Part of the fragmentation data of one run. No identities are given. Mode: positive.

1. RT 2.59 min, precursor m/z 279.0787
{"mzs": [65.006, 92.020, 93.026, 95.031, 107.033, 108.017, 109.020, 110.033, 122.046, 123.054, 124.062, 125.046, 125.065, 155.990, 156.992, 186.014, 204.026, 205.029, 206.023, 213.097, 214.100, 279.079], "intensities": [3, 27, 3, 6, 2, 63, 4, 3, 9, 3, 100, 4, 6, 43, 2, 26, 51, 4, 2, 20, 2, 10]}

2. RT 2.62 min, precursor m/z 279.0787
{"mzs": [65.006, 92.020, 93.027, 95.031, 107.032, 108.017, 109.020, 110.033, 122.046, 123.053, 124.062, 125.046, 125.065, 155.989, 156.993, 186.014, 204.026, 205.028, 206.022, 213.097, 214.099, 279.078], "intensities": [2, 24, 2, 4, 2, 62, 3, 3, 9, 2, 100, 2, 6, 46, 3, 26, 55, 4, 3, 21, 2, 12]}

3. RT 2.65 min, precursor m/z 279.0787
{"mzs": [92.020, 93.026, 95.031, 103.025, 108.017, 109.020, 110.033, 120.055, 122.046, 123.052, 124.062, 125.045, 125.065, 155.989, 156.992, 186.014, 204.026, 205.029, 206.022, 213.096, 214.100, 279.078], "intensities": [29, 4, 6, 3, 64, 4, 5, 19, 9, 4, 100, 3, 6, 43, 3, 26, 53, 5, 3, 22, 3, 11]}

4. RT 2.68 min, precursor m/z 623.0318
{"mzs": [287.937, 289.933, 331.944, 351.952, 373.954, 391.970, 393.965, 395.960, 413.972, 415.966, 455.983, 457.980, 475.990, 477.985, 478.987, 540.004, 541.006, 558.015, 623.031], "intensities": [4, 6, 10, 8, 4, 4, 18, 4, 13, 13, 17, 4, 19, 37, 5, 91, 10, 28, 100]}

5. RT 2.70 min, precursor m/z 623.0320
{"mzs": [269.923, 289.932, 291.927, 331.944, 351.952, 353.947, 373.957, 393.962, 395.960, 413.970, 415.967, 455.983, 457.978, 475.990, 477.986, 478.984, 540.004, 541.005, 558.014, 623.031], "intensities": [4, 7, 4, 10, 8, 4, 5, 17, 4, 12, 11, 18, 5, 19, 33, 4, 92, 8, 26, 100]}

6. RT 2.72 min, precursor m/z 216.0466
{"mzs": [67.021, 71.016, 77.006, 79.024, 81.038, 85.008, 93.041, 95.056, 99.017, 105.006, 105.042, 109.073, 117.043, 119.058, 126.104, 130.042, 137.073, 138.072, 142.978, 147.034, 154.103, 155.084], "intensities": [7, 13, 11, 9, 13, 19, 10, 28, 12, 17, 8, 11, 9, 8, 11, 7, 10, 9, 10, 12, 14, 100]}

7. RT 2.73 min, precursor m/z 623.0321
{"mzs": [269.924, 289.930, 319.069, 325.117, 325.153, 327.131, 327.166, 329.183, 331.944, 351.953, 353.947, 393.964, 413.971, 415.966, 455.983, 457.981, 475.989, 477.985, 540.003, 541.006, 558.015, 623.032], "intensities": [4, 5, 8, 7, 11, 8, 9, 12, 9, 8, 4, 17, 12, 11, 17, 5, 21, 33, 90, 9, 31, 100]}

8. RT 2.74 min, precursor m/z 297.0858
{"mzs": [77.006, 79.023, 83.018, 84.998, 93.004, 95.020, 105.006, 106.009, 111.017, 121.003, 123.019, 129.030, 139.015, 157.027, 279.074], "intensities": [3, 7, 9, 2, 4, 5, 100, 7, 17, 3, 17, 4, 7, 2, 1]}

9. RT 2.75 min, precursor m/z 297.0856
{"mzs": [65.005, 77.007, 79.023, 83.018, 84.998, 93.004, 95.020, 105.006, 106.009, 111.017, 112.020, 121.003, 123.019, 124.022, 129.030, 139.015, 157.028, 279.074], "intensities": [1, 4, 7, 10, 3, 6, 4, 100, 7, 19, 1, 4, 17, 1, 4, 7, 2, 1]}

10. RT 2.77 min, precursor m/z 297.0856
{"mzs": [77.007, 79.023, 83.019, 84.998, 93.004, 95.020, 105.006, 106.009, 111.017, 112.020, 121.003, 123.019, 124.022, 129.030, 139.015, 157.029, 295.105], "intensities": [3, 8, 10, 2, 5, 5, 100, 7, 20, 1, 4, 18, 1, 5, 5, 2, 1]}

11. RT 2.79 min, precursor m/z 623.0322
{"mzs": [289.930, 290.915, 331.943, 333.939, 351.952, 393.964, 395.963, 413.971, 415.967, 455.984, 457.981, 475.991, 477.985, 478.982, 540.004, 541.009, 558.016, 623.032], "intensities": [7, 4, 8, 4, 9, 20, 4, 13, 11, 19, 5, 19, 32, 4, 84, 8, 24, 100]}

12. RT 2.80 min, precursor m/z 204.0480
{"mzs": [89.009, 116.023, 134.037, 144.021, 145.024, 162.034, 163.037, 190.031, 204.047], "intensities": [5, 20, 1, 38, 2, 100, 6, 2, 1]}

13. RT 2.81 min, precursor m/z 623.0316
{"mzs": [289.930, 331.943, 351.952, 353.948, 373.957, 393.964, 413.971, 415.967, 455.982, 457.979, 475.990, 477.986, 478.983, 540.004, 541.006, 558.014, 623.032], "intensities": [4, 9, 6, 4, 4, 17, 12, 11, 18, 6, 19, 31, 4, 83, 10, 29, 100]}

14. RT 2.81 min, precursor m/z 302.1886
{"mzs": [86.065, 107.057, 109.074, 121.075, 125.070, 133.077, 135.056, 136.088, 142.100, 143.095, 147.058, 152.085, 159.044, 164.086, 182.098, 202.092, 220.152, 231.042, 238.165, 239.169, 256.177, 257.179], "intensities": [11, 4, 5, 3, 4, 3, 3, 5, 3, 4, 4, 5, 4, 4, 4, 3, 5, 3, 95, 13, 100, 13]}

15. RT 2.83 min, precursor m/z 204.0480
{"mzs": [89.009, 116.023, 117.027, 134.035, 143.083, 144.021, 145.025, 162.034, 163.037, 204.050], "intensities": [4, 21, 1, 1, 1, 33, 2, 100, 6, 1]}

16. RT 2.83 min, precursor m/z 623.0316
{"mzs": [269.923, 289.931, 331.945, 351.952, 353.948, 393.964, 413.972, 415.965, 455.983, 457.979, 475.989, 477.985, 540.004, 541.007, 558.014, 623.031], "intensities": [4, 6, 9, 6, 4, 19, 12, 11, 17, 5, 18, 33, 86, 9, 27, 100]}

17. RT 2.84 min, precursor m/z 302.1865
{"mzs": [86.066, 102.063, 105.042, 107.058, 109.038, 133.077, 135.056, 143.066, 145.026, 145.076, 152.086, 159.043, 161.076, 164.085, 167.050, 202.088, 216.105, 238.164, 239.168, 245.135, 256.177, 257.184], "intensities": [19, 9, 10, 13, 11, 11, 13, 9, 12, 10, 9, 12, 9, 12, 70, 14, 16, 78, 15, 10, 100, 14]}

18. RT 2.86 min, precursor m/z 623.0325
{"mzs": [269.925, 289.931, 311.938, 331.945, 351.951, 353.947, 373.957, 393.964, 395.960, 413.971, 415.967, 455.984, 457.979, 475.991, 477.986, 478.985, 540.004, 541.006, 558.014, 623.032], "intensities": [5, 6, 4, 12, 7, 5, 4, 19, 4, 14, 11, 16, 5, 21, 33, 4, 90, 9, 31, 100]}

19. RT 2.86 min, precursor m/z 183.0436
{"mzs": [81.039, 91.023, 93.038, 108.054, 113.941, 115.028, 116.033, 128.037, 135.059, 136.052, 141.037, 142.041, 156.060, 158.951, 168.047], "intensities": [11, 37, 16, 19, 14, 100, 25, 15, 15, 37, 13, 16, 13, 13, 41]}

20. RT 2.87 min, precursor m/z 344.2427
{"mzs": [72.048, 86.066, 95.056, 97.037, 112.086, 123.055, 135.056, 140.084, 153.104, 158.095, 185.145, 250.167, 250.204, 252.182, 268.179, 268.214, 270.195, 308.212, 310.228, 326.223, 328.238, 342.191], "intensities": [20, 94, 19, 14, 15, 15, 14, 20, 19, 23, 42, 56, 14, 88, 24, 33, 100, 20, 24, 42, 41, 20]}

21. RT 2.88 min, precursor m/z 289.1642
{"mzs": [79.023, 81.039, 83.055, 85.008, 91.025, 93.039, 97.072, 105.041, 107.058, 109.074, 119.059, 124.013, 125.070, 133.077, 135.057, 161.075, 168.117, 178.103, 179.088, 196.115, 214.127, 289.165], "intensities": [21, 27, 15, 69, 25, 20, 48, 31, 41, 31, 33, 16, 51, 52, 19, 20, 77, 25, 21, 100, 17, 33]}

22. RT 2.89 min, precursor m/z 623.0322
{"mzs": [289.932, 290.915, 331.945, 333.943, 351.951, 353.949, 373.957, 393.964, 413.971, 415.967, 455.982, 457.980, 475.989, 477.986, 540.005, 541.005, 558.015, 623.033], "intensities": [6, 4, 11, 4, 7, 6, 4, 18, 11, 11, 18, 6, 15, 30, 84, 8, 29, 100]}

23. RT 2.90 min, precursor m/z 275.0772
{"mzs": [93.040, 95.055, 105.042, 109.037, 116.023, 121.073, 123.056, 133.042, 133.078, 144.021, 145.077, 147.057, 149.075, 152.998, 161.075, 167.063, 202.092, 214.061, 229.084, 242.053, 257.078, 275.076], "intensities": [8, 9, 15, 18, 14, 9, 11, 8, 8, 100, 11, 10, 11, 9, 14, 7, 10, 17, 18, 10, 10, 99]}

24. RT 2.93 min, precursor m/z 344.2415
{"mzs": [86.066, 93.040, 95.056, 123.055, 140.083, 149.074, 152.086, 153.106, 158.096, 182.133, 185.148, 250.166, 251.169, 252.182, 268.177, 268.215, 270.193, 308.211, 310.228, 326.224, 328.233, 342.187], "intensities": [60, 16, 25, 30, 45, 24, 16, 23, 45, 15, 33, 65, 15, 76, 88, 35, 100, 27, 19, 62, 26, 27]}

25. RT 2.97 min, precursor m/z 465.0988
{"mzs": [123.055, 135.057, 135.093, 136.037, 146.037, 147.057, 163.092, 179.087, 184.054, 195.050, 213.131, 267.108, 267.142, 276.131, 279.109, 287.041, 303.039, 304.041, 307.148, 348.194, 463.190, 463.274], "intensities": [2, 2, 2, 2, 2, 3, 3, 2, 3, 2, 2, 4, 2, 6, 2, 2, 100, 18, 2, 3, 6, 3]}

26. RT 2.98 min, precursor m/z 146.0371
{"mzs": [65.008, 89.009, 90.015, 91.024, 117.031, 118.038, 119.043, 128.037, 129.042, 132.031, 146.036], "intensities": [5, 7, 8, 100, 49, 71, 12, 6, 10, 5, 8]}

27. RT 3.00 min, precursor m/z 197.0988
{"mzs": [79.022, 81.039, 91.024, 93.040, 95.019, 105.042, 107.057, 109.037, 109.074, 117.044, 119.060, 121.039, 131.062, 133.077, 134.081, 135.056, 135.091, 137.073, 146.048, 151.090, 161.075, 179.086], "intensities": [8, 9, 42, 12, 9, 79, 51, 10, 11, 10, 12, 8, 11, 100, 7, 8, 11, 7, 10, 7, 19, 27]}

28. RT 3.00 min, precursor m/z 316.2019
{"mzs": [81.038, 98.068, 107.058, 109.037, 111.054, 133.076, 135.056, 145.079, 147.060, 157.082, 158.096, 161.075, 166.102, 184.114, 196.115, 234.168, 252.181, 253.184, 254.160, 270.193, 271.197, 314.188], "intensities": [4, 4, 4, 3, 3, 3, 3, 4, 3, 3, 16, 3, 7, 21, 3, 5, 70, 9, 7, 100, 13, 5]}

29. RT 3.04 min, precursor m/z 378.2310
{"mzs": [72.048, 86.066, 105.042, 107.056, 120.055, 133.077, 136.040, 136.053, 145.079, 147.094, 149.037, 149.073, 166.064, 173.113, 180.083, 185.146, 191.051, 210.127, 233.145, 285.171, 327.184, 363.172], "intensities": [14, 100, 24, 15, 98, 24, 20, 17, 29, 15, 14, 14, 29, 17, 19, 89, 16, 13, 18, 19, 17, 15]}

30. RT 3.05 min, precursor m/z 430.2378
{"mzs": [81.039, 84.050, 87.014, 95.056, 99.015, 102.063, 115.012, 116.016, 123.091, 124.094, 159.044, 160.047, 176.072, 216.106, 217.109, 218.111, 242.123, 243.127, 303.038, 427.227, 427.252, 430.238], "intensities": [3, 3, 1, 2, 7, 7, 13, 1, 18, 2, 35, 3, 4, 100, 15, 2, 5, 1, 24, 1, 1, 8]}

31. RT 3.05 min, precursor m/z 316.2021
{"mzs": [86.066, 93.040, 119.060, 121.076, 131.061, 136.037, 139.087, 143.096, 146.094, 150.104, 196.115, 210.134, 228.145, 234.173, 242.195, 252.182, 253.184, 254.162, 270.193, 271.196, 300.185, 314.188], "intensities": [10, 4, 3, 4, 4, 3, 3, 3, 5, 6, 11, 8, 3, 6, 3, 95, 12, 9, 100, 12, 6, 9]}

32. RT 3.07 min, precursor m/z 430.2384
{"mzs": [81.039, 84.050, 95.056, 99.015, 102.063, 115.013, 123.091, 124.094, 128.082, 149.073, 159.044, 160.047, 176.071, 216.106, 217.111, 218.112, 242.123, 298.188, 303.040, 427.222, 428.223, 430.236], "intensities": [3, 5, 2, 7, 7, 13, 15, 2, 1, 1, 38, 3, 4, 100, 12, 1, 6, 1, 34, 2, 1, 11]}

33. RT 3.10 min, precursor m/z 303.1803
{"mzs": [79.023, 81.039, 85.008, 91.024, 93.040, 95.056, 97.037, 97.072, 105.042, 107.058, 119.060, 121.075, 133.077, 139.089, 147.093, 149.074, 165.106, 182.134, 192.120, 210.132, 211.134, 303.180], "intensities": [15, 28, 59, 17, 35, 26, 14, 17, 24, 16, 22, 45, 18, 46, 26, 17, 12, 60, 24, 100, 12, 19]}

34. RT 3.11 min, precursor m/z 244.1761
{"mzs": [103.027, 108.055, 118.040, 130.041, 130.098, 142.100, 145.053, 146.055, 157.043, 170.051, 170.171, 172.067, 173.068, 178.140, 180.154, 198.048, 198.167, 199.053, 199.172, 200.065, 216.061, 217.064], "intensities": [7, 5, 6, 10, 38, 7, 26, 5, 6, 33, 6, 100, 19, 7, 32, 94, 89, 17, 8, 10, 58, 10]}

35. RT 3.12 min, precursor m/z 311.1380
{"mzs": [81.040, 105.042, 107.058, 109.037, 121.075, 123.054, 125.034, 127.014, 137.036, 138.038, 149.072, 159.095, 167.086, 173.075, 187.092, 205.104, 215.086, 223.071, 227.044, 233.101, 245.055, 309.156], "intensities": [11, 10, 12, 22, 7, 7, 21, 10, 100, 7, 17, 9, 11, 7, 17, 9, 7, 25, 6, 42, 6, 17]}

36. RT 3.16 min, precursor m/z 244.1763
{"mzs": [86.067, 91.025, 95.056, 105.042, 114.101, 121.073, 124.088, 128.120, 130.098, 138.104, 142.099, 143.102, 145.079, 156.117, 170.049, 170.169, 172.066, 180.155, 198.046, 198.167, 199.170, 216.057], "intensities": [5, 2, 6, 2, 3, 3, 6, 3, 2, 3, 34, 4, 3, 23, 2, 5, 6, 8, 4, 100, 9, 3]}

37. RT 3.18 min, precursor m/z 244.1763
{"mzs": [86.066, 91.024, 93.041, 95.056, 112.086, 114.102, 119.061, 121.075, 124.086, 128.118, 135.093, 138.104, 142.099, 145.078, 156.117, 168.036, 170.035, 170.169, 180.156, 198.045, 198.167, 199.172], "intensities": [8, 3, 6, 10, 3, 3, 4, 5, 6, 3, 4, 4, 34, 4, 17, 8, 2, 4, 7, 2, 100, 12]}

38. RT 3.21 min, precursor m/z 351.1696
{"mzs": [104.078, 109.073, 120.056, 121.040, 121.077, 135.056, 145.080, 147.094, 159.057, 160.066, 161.075, 189.108, 191.089, 251.110, 263.114, 267.158, 273.065, 286.169, 304.179, 349.154, 349.193, 351.169], "intensities": [10, 15, 15, 9, 10, 11, 23, 13, 9, 10, 10, 12, 9, 15, 11, 12, 9, 11, 15, 33, 20, 100]}

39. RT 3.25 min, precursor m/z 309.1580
{"mzs": [107.023, 109.038, 119.060, 121.074, 123.058, 125.035, 133.079, 135.057, 135.091, 137.036, 145.078, 149.074, 155.064, 162.056, 187.094, 189.085, 189.108, 233.097, 247.073, 290.202, 307.139, 309.157], "intensities": [9, 15, 15, 12, 10, 10, 22, 14, 9, 13, 21, 9, 9, 13, 11, 11, 9, 17, 12, 29, 22, 100]}

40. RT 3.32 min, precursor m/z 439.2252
{"mzs": [95.058, 131.064, 133.075, 143.063, 149.075, 153.067, 157.078, 173.076, 186.029, 203.035, 231.155, 259.152, 273.080, 275.067, 277.164, 278.167, 306.180, 369.180, 370.184, 437.212, 437.243, 439.226], "intensities": [1, 1, 1, 1, 1, 1, 1, 1, 1, 3, 1, 4, 1, 1, 4, 1, 2, 12, 3, 5, 4, 100]}

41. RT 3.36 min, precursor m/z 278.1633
{"mzs": [93.040, 95.056, 103.026, 105.042, 109.037, 117.044, 118.039, 119.047, 120.055, 130.041, 132.057, 136.040, 143.058, 144.054, 156.062, 157.075, 158.075, 161.073, 171.095, 214.142, 232.154, 233.157], "intensities": [4, 3, 9, 10, 5, 4, 6, 27, 30, 13, 5, 4, 3, 4, 3, 5, 5, 8, 4, 29, 100, 13]}

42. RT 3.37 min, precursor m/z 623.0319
{"mzs": [125.966, 269.925, 287.937, 289.932, 290.916, 329.948, 331.945, 333.940, 351.951, 373.959, 391.970, 393.965, 413.971, 415.967, 455.982, 457.979, 475.990, 477.986, 540.004, 541.007, 558.015, 623.032], "intensities": [4, 5, 4, 6, 5, 4, 13, 5, 10, 4, 4, 20, 13, 12, 17, 6, 22, 39, 86, 11, 28, 100]}

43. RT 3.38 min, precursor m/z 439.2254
{"mzs": [105.005, 107.058, 109.037, 119.062, 135.053, 135.094, 147.095, 149.074, 159.094, 165.070, 175.093, 190.074, 203.034, 209.113, 213.105, 229.117, 259.153, 369.179, 436.199, 437.208, 437.243, 439.225], "intensities": [2, 4, 3, 3, 3, 3, 3, 4, 2, 3, 3, 2, 6, 3, 3, 3, 5, 11, 3, 22, 11, 100]}

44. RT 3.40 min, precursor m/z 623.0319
{"mzs": [289.933, 291.929, 331.945, 333.940, 351.952, 393.963, 413.971, 415.966, 455.982, 457.976, 475.991, 477.986, 540.004, 541.006, 558.014, 559.016, 623.031], "intensities": [5, 4, 11, 4, 8, 20, 12, 11, 17, 5, 18, 35, 93, 9, 29, 4, 100]}

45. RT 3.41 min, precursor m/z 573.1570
{"mzs": [105.006, 123.092, 159.043, 184.055, 216.106, 305.057, 307.068, 308.071, 360.156, 361.155, 363.097, 364.101, 433.103, 451.116, 452.120, 453.122, 570.335, 571.289, 573.156], "intensities": [2, 1, 3, 4, 6, 1, 5, 1, 6, 1, 6, 2, 1, 100, 21, 5, 1, 1, 37]}

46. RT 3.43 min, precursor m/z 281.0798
{"mzs": [104.022, 105.006, 118.039, 120.019, 134.036, 162.033, 180.061, 205.059, 207.074, 223.071, 224.074, 225.074, 234.063, 235.072, 236.075, 237.087, 263.068, 281.080], "intensities": [1, 4, 4, 2, 2, 1, 2, 2, 2, 100, 15, 1, 1, 23, 3, 4, 1, 48]}

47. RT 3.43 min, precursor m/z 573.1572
{"mzs": [104.080, 105.006, 123.091, 149.072, 159.044, 184.053, 216.106, 305.057, 307.068, 309.193, 315.144, 360.156, 361.159, 363.097, 364.102, 451.116, 452.121, 453.120, 570.327, 571.248, 571.303, 573.157], "intensities": [2, 3, 2, 1, 6, 5, 8, 2, 4, 5, 1, 8, 2, 8, 3, 100, 21, 4, 2, 2, 2, 33]}

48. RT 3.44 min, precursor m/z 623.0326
{"mzs": [289.932, 290.915, 291.927, 331.945, 351.950, 353.947, 373.956, 393.964, 413.971, 415.966, 455.983, 457.980, 475.991, 477.986, 540.004, 541.005, 558.015, 623.032], "intensities": [5, 4, 4, 11, 9, 4, 4, 21, 13, 13, 19, 5, 19, 35, 87, 8, 25, 100]}

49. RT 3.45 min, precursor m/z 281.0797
{"mzs": [105.006, 118.040, 120.019, 134.037, 162.035, 180.062, 205.060, 207.075, 223.071, 224.074, 225.077, 234.063, 235.071, 236.075, 237.087, 281.080], "intensities": [6, 5, 2, 2, 1, 3, 3, 2, 100, 11, 1, 2, 22, 2, 4, 37]}

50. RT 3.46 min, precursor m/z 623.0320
{"mzs": [289.931, 331.944, 351.952, 353.946, 393.965, 413.972, 415.967, 455.983, 457.981, 475.990, 477.985, 478.986, 540.004, 541.006, 558.014, 623.031], "intensities": [5, 10, 6, 4, 19, 11, 11, 16, 6, 19, 32, 4, 82, 8, 27, 100]}

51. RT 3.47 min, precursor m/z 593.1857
{"mzs": [119.023, 147.021, 148.026, 165.032, 184.054, 265.089, 285.064, 286.067, 287.044, 288.047, 291.074, 309.084, 309.195, 310.196, 349.153, 349.193, 351.168, 447.123, 462.266, 590.334, 591.279, 591.309], "intensities": [6, 100, 8, 4, 5, 2, 80, 15, 36, 5, 8, 2, 10, 2, 3, 2, 2, 5, 3, 2, 5, 5]}

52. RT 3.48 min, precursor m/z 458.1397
{"mzs": [95.020, 105.006, 106.009, 107.057, 111.017, 123.019, 131.060, 134.036, 135.041, 135.092, 136.039, 139.016, 147.055, 147.094, 157.079, 162.033, 163.037, 180.045, 261.062, 279.073, 280.075, 318.087], "intensities": [2, 100, 9, 1, 2, 3, 1, 15, 1, 1, 1, 7, 1, 1, 2, 16, 2, 4, 3, 6, 1, 2]}

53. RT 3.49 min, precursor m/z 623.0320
{"mzs": [125.967, 289.931, 331.943, 333.940, 351.952, 353.948, 373.956, 393.964, 395.960, 413.971, 415.968, 455.984, 457.978, 475.989, 477.986, 478.985, 540.005, 541.007, 558.016, 623.032], "intensities": [4, 5, 11, 4, 7, 4, 4, 18, 4, 11, 9, 19, 4, 17, 34, 4, 88, 8, 28, 100]}

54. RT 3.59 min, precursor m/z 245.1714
{"mzs": [74.026, 79.023, 81.039, 85.009, 91.026, 93.039, 95.053, 97.036, 105.041, 107.058, 109.076, 124.062, 135.093, 137.072, 142.136, 143.139, 152.121, 153.105, 170.134, 171.136, 185.134, 245.172], "intensities": [6, 8, 7, 44, 6, 7, 5, 16, 8, 11, 8, 10, 7, 5, 100, 6, 11, 5, 86, 6, 44, 12]}

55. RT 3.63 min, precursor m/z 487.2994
{"mzs": [95.057, 105.041, 107.059, 109.073, 119.060, 121.076, 131.061, 133.077, 135.093, 145.080, 147.094, 159.096, 171.095, 173.113, 175.129, 187.131, 189.146, 197.113, 199.093, 201.146, 485.275, 485.320], "intensities": [47, 62, 75, 57, 69, 78, 58, 75, 59, 68, 68, 88, 59, 66, 71, 50, 47, 46, 58, 59, 100, 50]}

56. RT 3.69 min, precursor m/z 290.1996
{"mzs": [93.041, 105.042, 119.060, 124.087, 129.044, 132.058, 133.064, 145.079, 146.074, 160.091, 174.107, 175.116, 188.125, 228.121, 244.192, 245.195, 246.133, 247.145, 272.188, 273.193, 274.202, 290.200], "intensities": [4, 6, 4, 4, 4, 4, 11, 4, 9, 5, 5, 11, 9, 4, 21, 4, 4, 9, 93, 10, 6, 100]}

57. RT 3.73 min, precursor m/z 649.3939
{"mzs": [163.127, 175.126, 187.127, 191.160, 199.131, 215.126, 261.132, 370.240, 423.322, 425.336, 441.332, 442.332, 443.346, 451.316, 469.328, 470.332, 471.334, 485.322, 486.326, 487.338, 488.342, 647.371], "intensities": [4, 5, 4, 6, 4, 6, 4, 5, 14, 10, 25, 10, 8, 10, 100, 33, 7, 26, 6, 64, 21, 8]}

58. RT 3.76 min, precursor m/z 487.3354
{"mzs": [107.058, 109.074, 119.060, 131.060, 133.077, 135.093, 145.078, 147.094, 159.096, 161.074, 161.112, 173.113, 175.128, 185.114, 187.129, 189.144, 199.131, 201.146, 205.141, 469.325, 485.282, 487.336], "intensities": [39, 34, 35, 29, 55, 36, 39, 52, 61, 29, 38, 53, 45, 31, 53, 41, 33, 53, 55, 31, 59, 100]}

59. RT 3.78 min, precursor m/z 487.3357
{"mzs": [105.043, 107.058, 119.059, 121.076, 133.077, 135.092, 145.077, 147.093, 159.096, 161.075, 161.112, 171.097, 173.113, 175.130, 185.112, 187.130, 189.145, 199.130, 201.145, 205.142, 485.281, 487.338], "intensities": [41, 49, 67, 46, 83, 47, 50, 59, 79, 47, 64, 46, 62, 55, 53, 86, 55, 52, 56, 48, 100, 77]}

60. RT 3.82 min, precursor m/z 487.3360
{"mzs": [107.058, 109.074, 119.059, 121.076, 133.077, 135.093, 145.078, 147.094, 159.095, 161.111, 171.096, 173.112, 175.129, 187.128, 189.144, 199.130, 201.145, 203.125, 203.162, 423.318, 485.282, 487.339], "intensities": [60, 52, 98, 56, 90, 72, 100, 62, 85, 67, 56, 75, 61, 88, 72, 58, 62, 54, 51, 49, 80, 87]}

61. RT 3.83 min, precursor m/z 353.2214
{"mzs": [81.037, 91.025, 93.041, 95.057, 105.043, 109.073, 119.059, 121.075, 131.060, 133.077, 143.062, 145.080, 147.095, 149.073, 163.092, 171.097, 175.128, 183.096, 197.117, 351.170, 351.205, 353.221], "intensities": [5, 6, 6, 7, 5, 5, 5, 4, 6, 8, 5, 4, 4, 8, 5, 5, 5, 5, 4, 4, 7, 100]}

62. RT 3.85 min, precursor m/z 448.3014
{"mzs": [93.041, 95.056, 107.059, 109.039, 131.060, 133.078, 135.091, 136.038, 145.078, 147.057, 147.095, 149.074, 157.080, 161.075, 171.096, 173.112, 175.091, 199.130, 245.102, 329.161, 446.358, 448.301], "intensities": [6, 8, 6, 7, 6, 10, 6, 11, 14, 7, 7, 6, 12, 6, 6, 7, 7, 6, 6, 7, 8, 100]}

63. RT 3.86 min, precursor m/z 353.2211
{"mzs": [93.041, 95.058, 105.042, 107.058, 109.038, 125.069, 131.060, 133.078, 135.093, 145.078, 147.056, 147.093, 157.082, 159.095, 161.074, 175.128, 177.106, 194.135, 229.059, 351.172, 351.204, 353.219], "intensities": [7, 6, 11, 9, 5, 6, 7, 6, 6, 8, 6, 5, 6, 9, 5, 6, 8, 9, 5, 7, 12, 100]}

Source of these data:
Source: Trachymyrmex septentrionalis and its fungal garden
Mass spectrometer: impact HD
Sample: chamber: bottom; material: fungus garden; extract: dichloromethane:methanol 2:1; latitude and longitude as deposited: 34.92 N, 79.35 W
Dataset: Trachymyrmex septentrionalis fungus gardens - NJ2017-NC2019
